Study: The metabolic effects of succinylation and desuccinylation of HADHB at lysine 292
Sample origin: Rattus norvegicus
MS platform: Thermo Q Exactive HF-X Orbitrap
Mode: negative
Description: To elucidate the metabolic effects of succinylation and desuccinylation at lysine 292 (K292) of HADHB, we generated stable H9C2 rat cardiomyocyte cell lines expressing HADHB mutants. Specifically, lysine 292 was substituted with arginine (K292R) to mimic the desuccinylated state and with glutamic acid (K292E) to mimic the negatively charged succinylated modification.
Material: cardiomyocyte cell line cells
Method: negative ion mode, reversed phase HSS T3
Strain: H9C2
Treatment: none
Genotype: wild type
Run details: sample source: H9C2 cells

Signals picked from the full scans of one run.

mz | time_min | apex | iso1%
742.5390 | 6.41 | 2.7e6 | -
847.6175 | 6.41 | 2.2e6 | -
697.4663 | 6.41 | 2.0e6 | -
451.1731 | 6.41 | 1.9e6 | -
777.5737 | 6.41 | 1.7e6 | -
736.5258 | 6.41 | 1.5e6 | -
312.2252 | 6.41 | 1.3e6 | -
508.3416 | 6.41 | 1.2e6 | -
768.5517 | 6.41 | 1.0e6 | -
261.1127 | 6.41 | 1.0e6 | -
337.1650 | 6.41 | 1.0e6 | -
554.3470 | 6.41 | 9.9e5 | -
266.1478 | 6.41 | 9.6e5 | -
228.1676 | 6.41 | 8.8e5 | -
447.0640 | 6.41 | 8.4e5 | -
242.0812 | 6.43 | 3.8e6 | -
726.5431 | 6.43 | 2.0e6 | -
450.1768 | 6.43 | 1.7e6 | -
353.2330 | 6.43 | 1.2e6 | -
159.0651 | 6.43 | 9.7e5 | -
548.2469 | 6.43 | 9.5e5 | -
141.0091 | 6.43 | 7.1e5 | -
309.2784 | 6.44 | 5.2e6 | -
369.2029 | 6.44 | 4.7e6 | 25
845.6081 | 6.44 | 3.9e6 | -
215.1644 | 6.44 | 2.8e6 | -
804.5795 | 6.44 | 2.0e6 | -
337.1312 | 6.44 | 1.5e6 | -
89.0267 | 6.44 | 9.4e5 | -
267.1953 | 6.44 | 9.3e5 | -
717.5246 | 6.44 | 8.5e5 | -
88.0029 | 6.44 | 7.5e5 | -
152.0341 | 6.44 | 5.9e5 | -
285.2067 | 6.45 | 5.0e6 | 16
582.3749 | 6.45 | 4.0e6 | 37
481.3122 | 6.45 | 3.8e6 | 25
724.5186 | 6.45 | 2.2e6 | -
598.3095 | 6.45 | 1.7e6 | -
193.1590 | 6.45 | 1.5e6 | -
492.3463 | 6.45 | 9.3e5 | -
